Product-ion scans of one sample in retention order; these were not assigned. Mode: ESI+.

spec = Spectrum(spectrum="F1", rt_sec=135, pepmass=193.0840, mzs=[86.0441,105.0314,107.0515,119.0807,133.0651,133.0962,134.0672,135.0451,135.0676,146.0564,147.0827,149.0979,149.1269,174.0916,175.0787,193.0847], intensities=[6,5,5,5,55,6,4,10,6,4,9,5,4,5,17,100])

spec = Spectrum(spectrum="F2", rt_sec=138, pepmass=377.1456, mzs=[139.0622,149.0620,150.0581,171.0776,175.1180,181.0638,188.0701,200.1274,207.0618,215.0681,216.0739,217.1154,218.1022,225.9332,243.0885,244.0845,293.0575,377.1488], intensities=[8,24,11,13,8,8,12,9,12,9,12,8,9,9,55,13,9,100])

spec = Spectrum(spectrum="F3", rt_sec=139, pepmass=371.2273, mzs=[89.0587,91.0678,107.0699,133.0868,177.1112,178.1110,229.1585,239.1445,241.0115,283.1662,291.0725,296.8923,310.1962,327.2000,328.2067,369.1510,369.1823,371.2243], intensities=[75,8,6,72,60,6,9,9,8,13,9,6,8,13,6,7,25,100])

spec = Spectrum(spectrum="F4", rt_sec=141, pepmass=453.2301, mzs=[123.0467,162.1273,203.0608,205.1068,250.1129,284.1679,293.9938,298.1762,314.1043,335.1117,360.2251,375.1270,404.0655,428.2156,435.2213,436.2135,451.2313,453.2298], intensities=[7,6,6,8,7,7,6,6,6,6,6,6,6,7,44,9,8,100])

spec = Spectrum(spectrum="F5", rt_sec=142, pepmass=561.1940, mzs=[86.0982,137.0986,180.1035,200.0489,251.1180,326.0809,337.1015,338.1092,350.1310,366.1264,399.1417,419.0753,435.0856,448.0995,465.0159,544.1371,559.1930,561.1960], intensities=[6,7,7,6,6,6,25,6,7,7,19,7,6,6,6,7,8,100])

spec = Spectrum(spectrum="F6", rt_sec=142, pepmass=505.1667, mzs=[124.0765,181.0461,198.1075,259.1006,281.1323,283.1505,287.0338,301.1479,306.0922,311.1482,365.1351,391.1134,405.0610,431.1227,465.1855,503.2029,503.2369,505.1685], intensities=[10,19,9,11,25,17,9,10,10,10,34,9,10,11,10,11,11,100])

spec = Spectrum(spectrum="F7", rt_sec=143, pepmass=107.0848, mzs=[79.0566,91.0546,92.0594,97.0037,107.0846], intensities=[15,18,4,4,100])

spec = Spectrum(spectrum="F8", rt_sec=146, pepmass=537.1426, mzs=[149.0619,187.0057,205.0175,206.0196,223.0282,224.0343,241.0382,242.0410,244.0536,259.0477,291.1179,337.1083,371.0802,372.0829,377.1614,389.0898,390.0960,535.1063], intensities=[4,13,37,6,80,11,100,12,3,15,3,9,54,16,4,74,13,6])

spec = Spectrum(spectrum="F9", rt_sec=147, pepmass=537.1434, mzs=[137.0606,151.0376,187.0050,205.0182,213.1146,223.0268,241.0396,242.0386,259.0547,283.1562,337.1044,338.1138,371.0783,372.0780,373.0879,389.0901,390.0959,535.2230], intensities=[9,9,15,15,11,57,100,16,13,9,35,9,58,11,9,80,22,8])

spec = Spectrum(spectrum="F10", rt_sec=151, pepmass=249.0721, mzs=[109.0642,111.0044,112.0508,123.0439,128.9661,137.0543,151.0329,157.0108,157.0509,176.1302,185.0540,193.0191,197.0204,205.0379,217.0175,223.0336,234.0726,249.0736], intensities=[15,9,9,8,8,7,9,15,17,7,8,7,7,7,7,12,7,100])

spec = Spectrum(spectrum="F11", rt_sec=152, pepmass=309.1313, mzs=[88.0508,107.0845,159.0955,167.0693,180.0349,184.1290,185.0463,190.0657,211.0762,222.1055,231.1100,241.0726,271.0781,280.1320,284.1287,307.1177,307.1555,309.1336], intensities=[8,8,10,12,10,8,8,10,13,17,9,8,10,11,8,11,9,100])

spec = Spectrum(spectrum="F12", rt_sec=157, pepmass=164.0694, mzs=[94.0625,95.0509,96.0584,97.9679,105.0337,106.0368,110.9744,121.0790,125.9827,135.0825,135.1205,136.0764,137.0265,140.0412,161.0511,164.0697], intensities=[7,9,8,7,100,5,6,8,8,8,10,69,7,6,11,45])

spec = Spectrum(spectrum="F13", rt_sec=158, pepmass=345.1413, mzs=[105.0342,163.0755,163.8989,164.0797,165.0894,181.0447,189.1407,195.0874,204.0628,205.1152,246.9823,251.1107,267.0877,287.1243,295.0777,328.2198,329.1686,345.1445], intensities=[20,100,6,28,6,9,9,6,8,6,7,6,8,6,6,7,6,88])

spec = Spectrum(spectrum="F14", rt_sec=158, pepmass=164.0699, mzs=[91.0520,105.0333,108.0412,109.0606,122.0619,123.0821,131.9753,132.0467,136.0776,136.1151,137.0796,141.0204,152.0564,152.9499,160.0481,161.0450,164.0683], intensities=[8,34,8,11,8,19,7,7,31,10,9,7,12,5,10,6,100])

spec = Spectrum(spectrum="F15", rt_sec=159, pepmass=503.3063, mzs=[89.0588,133.0854,134.0853,175.1163,177.1130,181.0476,219.1218,221.1375,236.8776,249.0936,261.1146,265.1666,309.1937,328.1821,337.2185,340.1274,371.2271,503.3092], intensities=[73,100,15,8,36,7,7,22,7,8,15,17,11,7,7,10,15,73])

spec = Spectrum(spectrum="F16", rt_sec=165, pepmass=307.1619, mzs=[75.0463,84.9620,136.0754,138.0894,147.0968,152.0718,153.0863,164.0688,167.0645,176.9822,182.0776,209.1190,215.0226,246.1081,289.1426,290.1697,299.6774,305.1413], intensities=[6,7,37,22,6,17,7,100,7,9,31,7,10,6,14,7,8,17])

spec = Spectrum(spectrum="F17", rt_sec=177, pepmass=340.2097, mzs=[80.0529,87.0475,89.0588,102.0678,105.0328,107.0708,133.0862,146.0932,153.0890,163.0750,164.1025,177.1103,216.1060,221.1315,223.1786,263.0865,338.1060,338.1660], intensities=[13,8,55,27,15,13,46,11,6,30,7,18,8,10,5,11,100,7])

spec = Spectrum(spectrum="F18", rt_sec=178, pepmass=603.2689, mzs=[167.0700,205.0860,209.0485,227.0580,245.0694,246.0730,263.0804,264.0838,415.0966,415.1638,416.1665,417.1684,433.1742], intensities=[3,3,5,11,38,3,35,4,4,100,19,3,3])

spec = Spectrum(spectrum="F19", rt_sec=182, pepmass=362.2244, mzs=[89.0582,102.0650,105.0343,113.0025,124.0773,133.0888,146.0971,160.1006,163.0735,164.0797,177.1126,178.0396,221.1376,283.1832,288.0985,302.8448,304.1422,360.2268], intensities=[44,23,40,10,19,48,16,12,100,34,15,11,15,13,10,10,10,27])

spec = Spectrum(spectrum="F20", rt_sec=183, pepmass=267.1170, mzs=[101.0593,109.0683,123.0832,131.0693,137.0830,141.0756,145.0670,159.0938,173.0098,173.0533,173.0905,207.1407,231.1339,249.0939,249.1428,263.0802,265.1442,267.1176], intensities=[6,6,14,5,6,6,7,6,6,7,7,14,12,7,15,12,15,100])

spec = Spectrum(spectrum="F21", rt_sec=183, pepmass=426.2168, mzs=[151.0640,168.0728,179.1024,212.1094,231.1454,261.1486,285.1148,334.0860,334.1298,337.1142,347.2458,371.1555,380.1260,415.7239,423.2096,423.7122,424.1962,426.2158], intensities=[12,13,12,16,15,10,12,12,12,16,10,11,12,12,11,14,24,100])

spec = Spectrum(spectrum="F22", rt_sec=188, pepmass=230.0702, mzs=[77.0390,95.0511,105.0336,106.0374,149.0600,150.0625,160.9901,163.0265,179.0009,181.0379,197.0121,198.0115,207.0545,212.0987,215.0223,216.0266,225.0634,230.0701], intensities=[1,3,54,8,21,23,4,5,10,7,20,3,9,3,29,2,6,100])

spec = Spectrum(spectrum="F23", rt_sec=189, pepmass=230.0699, mzs=[77.0390,105.0332,106.0367,145.0160,149.0584,150.0623,160.9900,163.0257,179.0014,181.0366,197.0126,198.0165,207.0515,212.0998,215.0225,216.0259,225.0661,230.0701], intensities=[2,47,8,2,18,15,3,5,13,4,22,2,5,3,29,2,5,100])

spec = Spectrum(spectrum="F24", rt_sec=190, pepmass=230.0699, mzs=[77.0370,105.0330,106.0372,119.0019,149.0595,150.0623,160.9901,163.0278,179.0020,181.0386,197.0109,198.0139,207.0551,212.0976,215.0225,216.0268,225.0636,230.0698], intensities=[2,62,9,2,17,13,6,9,11,5,20,2,9,3,37,2,8,100])

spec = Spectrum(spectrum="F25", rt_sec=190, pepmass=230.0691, mzs=[105.0333,106.0363,145.0152,149.0586,150.0628,160.9892,163.0290,179.0011,181.0372,197.0114,198.0155,207.0531,208.0617,212.0995,215.0230,216.0248,225.0661,230.0699], intensities=[46,5,3,14,11,4,6,7,4,14,2,8,2,2,18,2,8,100])

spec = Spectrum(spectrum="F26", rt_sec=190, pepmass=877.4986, mzs=[85.0874,151.0537,184.0686,268.0535,431.0941,440.1278,464.5497,465.2023,521.1420,549.1588,571.3337,666.0764,667.2142,770.3106,852.5799,873.5402,874.5576,877.4978], intensities=[1,1,1,1,1,1,1,1,1,1,1,1,2,1,1,3,2,100])

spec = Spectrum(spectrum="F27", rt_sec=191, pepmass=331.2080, mzs=[105.0313,149.0597,155.1064,179.0032,185.0908,209.1084,215.0254,227.1145,230.0703,247.0811,255.1145,258.1134,285.0607,285.0905,301.1140,329.1546,329.1934,331.2100], intensities=[6,87,3,5,4,3,3,3,14,3,5,3,4,3,10,8,13,100])

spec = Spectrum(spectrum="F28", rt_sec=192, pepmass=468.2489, mzs=[89.0618,133.0856,149.0530,188.1028,211.1228,254.1215,257.1307,261.1077,271.1436,285.1595,343.1613,344.1721,345.1775,346.1863,458.7891,465.2598,466.2970,468.2489], intensities=[12,15,6,6,17,6,6,8,10,27,23,100,21,6,7,7,17,100])

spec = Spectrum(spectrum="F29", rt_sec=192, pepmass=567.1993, mzs=[131.0835,135.1160,229.0780,234.1553,251.0518,251.1718,304.1082,309.0686,317.0927,337.1109,357.1091,359.1385,361.1688,375.1223,376.1223,551.2827,565.2823,567.2076], intensities=[16,15,18,15,24,22,20,17,17,16,23,15,18,100,27,16,19,96])

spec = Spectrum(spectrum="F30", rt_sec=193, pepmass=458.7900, mzs=[89.0583,133.0862,144.0758,155.1005,166.0929,177.1122,188.1021,199.1245,221.1371,233.0779,234.0843,243.1553,247.0501,249.1481,251.1599,450.2747,456.2444,457.1430], intensities=[66,55,26,10,10,40,25,14,20,74,13,13,13,18,100,12,17,13])

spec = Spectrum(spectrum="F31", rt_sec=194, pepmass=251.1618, mzs=[85.0646,107.0892,123.1193,133.1023,138.0551,149.0561,163.0794,169.0582,171.0464,177.0815,183.0954,187.1528,192.0903,195.0859,233.1534,235.1947,247.0839,251.1630], intensities=[2,2,2,3,2,2,2,2,2,2,2,2,2,2,3,2,3,100])

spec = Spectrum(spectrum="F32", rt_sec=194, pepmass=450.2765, mzs=[80.0551,87.0455,89.0593,105.0344,124.0794,133.0853,155.1003,177.1140,188.1044,199.1128,233.0733,243.1553,249.1297,263.1510,285.1314,290.1320,367.1891,447.7425], intensities=[41,24,49,19,15,100,30,35,19,12,26,14,10,10,14,18,11,14])

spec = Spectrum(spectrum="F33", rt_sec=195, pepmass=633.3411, mzs=[133.0855,149.0612,177.0932,272.1191,285.0625,319.1649,343.1665,349.1580,349.1905,421.1618,423.1262,447.1278,481.2682,622.8381,630.3377,630.8301,631.3450,633.3395], intensities=[17,12,9,9,20,12,15,10,17,11,29,11,11,11,23,33,17,100])

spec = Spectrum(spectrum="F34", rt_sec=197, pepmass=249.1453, mzs=[97.9907,105.0299,110.0712,147.0356,147.1174,154.1124,181.0352,191.0340,197.0113,200.0891,203.0942,206.1088,215.0234,221.0669,227.1147,241.1236,244.0688,249.1473], intensities=[5,9,6,5,6,5,6,5,8,7,6,6,15,9,7,6,5,100])

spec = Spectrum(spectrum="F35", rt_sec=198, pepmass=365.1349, mzs=[84.0812,120.0793,127.0731,149.0616,167.0658,197.0109,209.0730,215.0235,239.0565,273.1795,291.1545,304.0989,309.1681,309.2149,319.1384,363.1181,363.1753,365.1366], intensities=[2,2,2,3,2,4,2,3,2,3,3,2,4,2,2,2,2,100])

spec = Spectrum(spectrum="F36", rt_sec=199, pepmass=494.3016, mzs=[89.0604,102.0703,133.0589,133.0844,146.0922,155.0971,177.0920,177.1140,185.0803,197.0104,199.1253,221.1345,233.0772,243.1517,337.1068,474.3599,475.3616,492.2343], intensities=[72,12,11,60,20,21,13,72,11,10,21,25,10,17,11,100,16,11])

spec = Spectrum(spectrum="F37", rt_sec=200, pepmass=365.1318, mzs=[120.0906,121.0278,143.0930,167.0701,181.0857,183.1023,197.0108,215.0199,243.0993,251.1266,267.0569,271.1178,282.0846,309.0614,319.1461,363.1751,363.2083,365.1359], intensities=[3,2,3,3,3,2,5,4,3,2,3,2,4,2,2,3,4,100])

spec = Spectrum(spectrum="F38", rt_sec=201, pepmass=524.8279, mzs=[89.0606,117.0925,120.0781,121.0839,124.0798,133.0864,144.0774,166.0887,188.1028,207.1399,221.1342,285.1071,328.1410,365.1311,409.1556,496.1782,509.2132,523.2678], intensities=[36,15,14,16,18,100,28,27,26,19,16,15,15,16,14,17,15,37])

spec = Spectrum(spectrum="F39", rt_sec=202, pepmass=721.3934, mzs=[89.0573,111.0406,131.0715,181.0454,251.0776,319.1760,331.1519,343.1514,349.1823,381.2008,393.2008,710.3974,710.8987,718.3858,718.9090,719.3677,719.4181,721.3949], intensities=[22,10,9,24,9,11,12,13,12,12,13,14,21,24,52,11,25,100])

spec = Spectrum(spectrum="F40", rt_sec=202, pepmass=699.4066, mzs=[89.0593,133.0834,177.1110,181.0459,239.1477,303.1694,338.1061,371.2196,375.1972,444.2017,450.1640,514.3046,635.3174,688.8660,689.4077,696.3777,696.8752,697.8919], intensities=[100,33,61,24,24,24,29,24,33,21,31,24,22,26,23,37,55,25])

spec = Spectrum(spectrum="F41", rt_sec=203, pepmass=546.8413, mzs=[89.0603,102.0693,133.0845,144.0782,166.0901,177.1116,183.1173,199.1227,221.1387,232.1267,233.0791,234.0798,234.1112,243.1549,337.1050,338.1043,339.1082,544.2906], intensities=[14,3,17,4,4,8,2,3,7,3,14,3,3,2,100,11,3,2])

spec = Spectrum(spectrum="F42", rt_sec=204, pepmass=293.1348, mzs=[105.0332,119.0849,123.0787,125.0620,131.0935,147.1016,149.0593,151.0407,175.0667,177.1252,181.1218,197.0085,205.9572,233.0268,265.1013,282.1216,284.1354,293.1350], intensities=[6,6,8,10,6,7,13,6,8,8,6,8,6,7,7,6,9,100])

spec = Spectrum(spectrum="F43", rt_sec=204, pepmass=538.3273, mzs=[87.0409,89.0603,133.0842,168.1038,177.1117,178.1187,184.0779,199.1271,221.1363,233.0820,267.1562,298.1772,325.2086,338.1122,343.1784,381.1547,521.2115,536.2945], intensities=[37,100,61,30,72,28,25,44,68,33,44,41,26,25,26,26,25,40])

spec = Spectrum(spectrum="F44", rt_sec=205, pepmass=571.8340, mzs=[89.0592,102.0670,133.0850,144.0778,177.1104,178.1196,184.0703,188.1032,199.1254,210.1185,221.1376,232.1329,243.1523,296.6931,337.1051,365.1308,569.3222,571.8365], intensities=[100,16,79,14,60,13,12,18,17,19,18,18,14,13,15,57,16,15])

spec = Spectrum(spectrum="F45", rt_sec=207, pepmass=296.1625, mzs=[96.0820,110.0611,124.0516,124.0755,125.0833,126.0895,136.0737,164.0717,210.1138,211.1244,212.1297,224.1291,249.1969,269.1404,277.1812,285.0615,285.1589,296.1620], intensities=[10,11,7,100,72,21,9,13,8,18,13,8,9,7,14,7,12,57])

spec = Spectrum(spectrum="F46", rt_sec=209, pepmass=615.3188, mzs=[89.0600,133.0845,177.1149,190.0850,202.0822,210.1147,221.1357,321.1554,325.1501,365.1450,366.1524,367.1554,490.2317,491.2359,492.2379,613.2969,613.3652,615.3110], intensities=[32,30,19,7,16,10,9,14,15,43,21,9,27,24,10,73,12,100])

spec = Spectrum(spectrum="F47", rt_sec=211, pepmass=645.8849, mzs=[89.0608,133.0842,149.0613,151.1137,153.0562,177.1155,199.1220,210.1140,232.1299,315.1167,337.0740,337.1065,365.1418,634.8943,635.3920,643.2660,643.4045,645.8826], intensities=[54,31,42,27,20,26,21,20,33,26,29,55,27,19,21,24,38,100])

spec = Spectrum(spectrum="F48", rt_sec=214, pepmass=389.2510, mzs=[105.0327,149.0585,159.1168,168.1047,218.0783,227.1336,231.0861,264.0854,307.0938,319.0868,333.1644,337.1139,353.2399,369.1310,371.1961,387.1070,387.2438,389.2510], intensities=[2,2,2,2,3,2,2,5,3,2,4,3,2,2,3,3,3,100])

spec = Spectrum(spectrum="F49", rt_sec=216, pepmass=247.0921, mzs=[81.0693,96.0295,105.0367,124.0807,124.0985,145.0215,156.0727,163.0715,172.1138,179.0860,183.0777,195.1037,210.1159,224.1444,235.1186,244.9164,245.1390,247.0933], intensities=[8,5,7,6,6,7,7,6,6,6,5,8,6,7,7,8,5,100])

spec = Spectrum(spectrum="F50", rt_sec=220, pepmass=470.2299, mzs=[80.0597,105.0325,133.0962,143.1053,166.0513,180.1021,213.1064,225.0701,239.1196,266.1174,282.1271,299.1417,317.1483,345.1438,346.1519,386.2224,467.2659,470.2254], intensities=[4,4,4,5,4,5,8,4,4,4,4,5,7,100,29,5,8,36])

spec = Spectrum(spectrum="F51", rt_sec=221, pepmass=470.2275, mzs=[90.0636,109.1042,143.1039,177.1112,180.1036,197.0102,206.0888,266.1137,267.1224,301.1610,317.1519,324.6501,345.0927,345.1436,346.1480,347.1384,467.2669,470.2242], intensities=[6,9,6,10,12,7,7,7,7,6,11,6,7,100,25,8,13,36])

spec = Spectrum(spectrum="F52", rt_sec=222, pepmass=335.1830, mzs=[91.0543,138.0958,147.0808,149.0602,150.0629,179.0797,204.0468,239.1039,244.1398,256.0634,290.0248,303.1596,317.2120,319.1839,324.1442,333.0938,333.1778,335.1818], intensities=[2,1,2,4,2,1,2,2,2,2,1,1,1,2,1,6,2,100])

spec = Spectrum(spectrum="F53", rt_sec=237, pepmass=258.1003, mzs=[105.0333,106.0336,117.0905,160.9911,163.0744,164.0794,173.0486,179.0008,191.0559,197.0125,197.0836,206.0870,209.0669,215.0219,216.0256,240.1316,255.0537,258.1017], intensities=[20,5,5,9,12,22,3,22,3,33,21,8,7,53,5,4,4,100])

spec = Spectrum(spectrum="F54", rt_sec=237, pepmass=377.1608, mzs=[105.0316,160.9913,179.0023,197.0132,197.0844,209.0676,215.0228,258.1014,259.1048,295.0853,313.0957], intensities=[4,4,7,11,5,2,11,100,6,7,5])

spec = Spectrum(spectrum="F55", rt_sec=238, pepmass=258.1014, mzs=[105.0333,106.0368,117.0895,118.0950,160.9895,163.0749,164.0783,179.0009,197.0119,197.0824,198.0149,206.0882,207.0523,209.0692,215.0226,216.0268,240.1297,258.1015], intensities=[20,3,4,3,5,15,15,15,21,24,3,10,3,8,36,3,5,100])

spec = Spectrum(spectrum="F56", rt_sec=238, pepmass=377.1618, mzs=[105.0335,160.9917,179.0018,197.0111,197.0838,206.0864,215.0229,258.1018,259.1027,295.0851,313.0961], intensities=[3,4,5,10,4,3,10,100,5,7,3])

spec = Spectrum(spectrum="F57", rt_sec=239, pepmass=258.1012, mzs=[105.0335,106.0348,117.0920,160.9895,163.0748,164.0792,177.0676,179.0014,197.0117,197.0830,198.0173,206.0883,209.0648,215.0220,216.0279,233.0337,240.1323,258.1017], intensities=[20,3,10,8,23,29,3,24,35,25,3,24,4,43,4,3,4,100])

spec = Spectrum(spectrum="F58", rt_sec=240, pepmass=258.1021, mzs=[105.0330,106.0379,112.9880,117.0890,160.9858,163.0746,164.0784,173.0494,179.0019,180.0056,191.0591,197.0121,197.0836,206.0910,215.0229,216.0273,240.1335,258.1003], intensities=[19,7,4,10,7,36,8,5,20,4,4,35,28,8,34,6,7,100])

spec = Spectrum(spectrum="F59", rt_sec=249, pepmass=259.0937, mzs=[255.1427,259.0934], intensities=[1,100])

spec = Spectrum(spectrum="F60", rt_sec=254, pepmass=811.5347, mzs=[243.1376,307.2410,323.2361,335.2361,351.2319,353.2470,354.2518,369.2418,370.2462,371.2573,372.2639,387.2530,389.2679,390.2722,405.2635,406.2679,407.2786,408.2836], intensities=[26,14,9,11,17,63,13,42,11,27,7,27,39,10,65,16,100,27])

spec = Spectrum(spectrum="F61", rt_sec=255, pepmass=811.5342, mzs=[243.1391,307.2432,335.2390,351.2345,353.2485,354.2531,369.2440,370.2449,371.2585,372.2628,387.2559,388.2610,389.2657,390.2725,405.2650,406.2652,407.2789,408.2819], intensities=[13,11,10,8,53,13,40,8,25,10,24,9,39,10,45,11,100,38])

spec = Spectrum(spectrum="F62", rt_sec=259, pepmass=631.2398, mzs=[180.1029,185.1059,191.1142,213.1037,214.1207,227.0813,253.1395,257.1872,328.1300,329.1525,337.1155,338.1146,345.1440,346.1481,381.3159,416.2550,593.3607,631.2438], intensities=[8,5,5,10,5,10,5,4,6,5,5,6,100,22,5,5,6,31])

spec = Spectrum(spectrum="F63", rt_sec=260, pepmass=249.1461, mzs=[95.0874,116.0035,136.9294,146.0604,159.1191,161.1516,163.1100,177.1277,182.0777,215.0070,227.1337,249.1474], intensities=[5,8,7,9,9,8,9,7,6,6,6,100])

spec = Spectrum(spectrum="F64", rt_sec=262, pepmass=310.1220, mzs=[100.0208,116.0149,118.0321,123.0788,135.1184,141.0912,141.1252,166.9549,167.9581,184.9666,223.0198,254.0610,275.2039,279.0820,291.1939,293.2110,308.1855,310.1245], intensities=[60,51,46,9,7,6,7,100,8,19,22,19,7,9,13,19,7,45])

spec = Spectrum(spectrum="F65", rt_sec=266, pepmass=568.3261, mzs=[105.0334,119.0874,166.0887,221.1643,251.1243,261.1095,272.1434,331.1539,337.1076,348.1318,517.2172,533.3157,547.3470,550.3282,551.3162,565.3693,566.3679,568.3253], intensities=[6,6,8,6,6,7,5,6,10,5,6,7,8,10,6,26,25,100])

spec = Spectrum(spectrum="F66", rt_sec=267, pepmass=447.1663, mzs=[89.0593,105.0333,149.0245,149.0591,150.0270,150.0627,153.0901,163.0739,167.0354,193.0838,223.1467,237.0783,241.1462,245.1364,341.1034,353.2453,429.2525,445.2617], intensities=[22,6,39,100,5,14,3,5,3,22,3,11,7,7,9,3,6,7])

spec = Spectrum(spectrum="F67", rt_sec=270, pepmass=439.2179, mzs=[93.0681,109.1019,125.0932,204.1735,205.1777,209.0979,227.1032,267.2027,276.1958,277.1978,321.2110,339.2266,422.2148,425.2269,436.2751,437.2096,437.2467,437.3008], intensities=[15,13,15,42,16,15,17,41,42,32,14,48,15,16,14,37,22,100])

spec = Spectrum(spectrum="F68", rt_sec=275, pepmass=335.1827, mzs=[77.0385,93.0741,104.0000,124.0771,135.1183,142.9462,149.0596,150.0624,151.0648,209.1579,215.0201,227.0493,238.9623,255.3028,275.2119,288.1925,333.1932,335.1841], intensities=[7,7,7,10,6,6,17,19,9,7,8,6,7,6,7,11,11,100])

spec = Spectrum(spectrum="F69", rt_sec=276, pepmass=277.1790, mzs=[103.0586,107.0848,123.0406,135.1154,137.0604,141.0910,144.0599,149.1334,189.0631,197.0111,203.1780,210.0943,215.1770,227.8922,246.0214,252.9934,271.1323,275.2845], intensities=[68,100,61,95,70,61,61,50,61,48,46,68,57,59,54,46,46,48])

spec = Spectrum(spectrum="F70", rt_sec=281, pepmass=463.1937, mzs=[127.1199,137.0246,146.1032,227.1295,229.0916,243.0826,251.1819,253.1246,269.1853,273.1782,280.2622,347.0571,347.1085,412.3975,443.3188,461.2552,461.3095,463.1936], intensities=[3,3,3,4,3,3,3,2,5,3,2,2,11,2,2,3,3,100])

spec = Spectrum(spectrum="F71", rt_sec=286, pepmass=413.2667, mzs=[101.0722,106.0495,121.1001,125.0978,151.1127,177.1253,190.0581,213.1654,251.1384,295.1723,296.0856,321.1306,393.2074,399.3205,410.7719,411.1495,411.2654,413.2631], intensities=[7,6,6,6,6,6,6,6,6,6,7,6,7,7,9,18,8,100])

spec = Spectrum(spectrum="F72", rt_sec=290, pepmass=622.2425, mzs=[99.0460,227.1267,233.0972,245.1319,335.0907,335.2151,337.1039,337.2466,338.1098,365.1412,370.6866,373.1949,436.1959,489.1668,540.0226,601.2750,601.3638,619.3943], intensities=[4,8,4,5,9,6,100,4,20,3,4,4,4,3,4,9,5,4])

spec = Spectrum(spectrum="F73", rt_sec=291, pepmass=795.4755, mzs=[107.0906,203.1278,301.1563,305.2174,309.1656,342.1919,351.2110,404.2736,439.1962,444.2556,473.0673,541.3346,615.2729,654.5228,682.3965,793.2098,793.4077,795.4742], intensities=[14,14,24,17,18,24,15,13,14,15,15,14,14,14,16,13,22,100])

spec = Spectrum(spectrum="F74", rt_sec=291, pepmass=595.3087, mzs=[189.1083,209.0758,245.1333,261.1019,271.1226,279.1631,281.1265,291.1900,307.0912,337.1037,343.1708,407.2052,409.2173,515.3372,592.3228,592.4046,593.3309,595.3054], intensities=[6,14,6,7,6,8,5,5,10,8,9,8,10,5,9,8,20,100])

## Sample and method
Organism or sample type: Homo sapiens
MS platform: maXis
Study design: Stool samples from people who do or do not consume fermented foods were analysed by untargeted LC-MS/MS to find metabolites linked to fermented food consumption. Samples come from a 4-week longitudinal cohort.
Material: feces
Data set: Danone fermentation study
Repository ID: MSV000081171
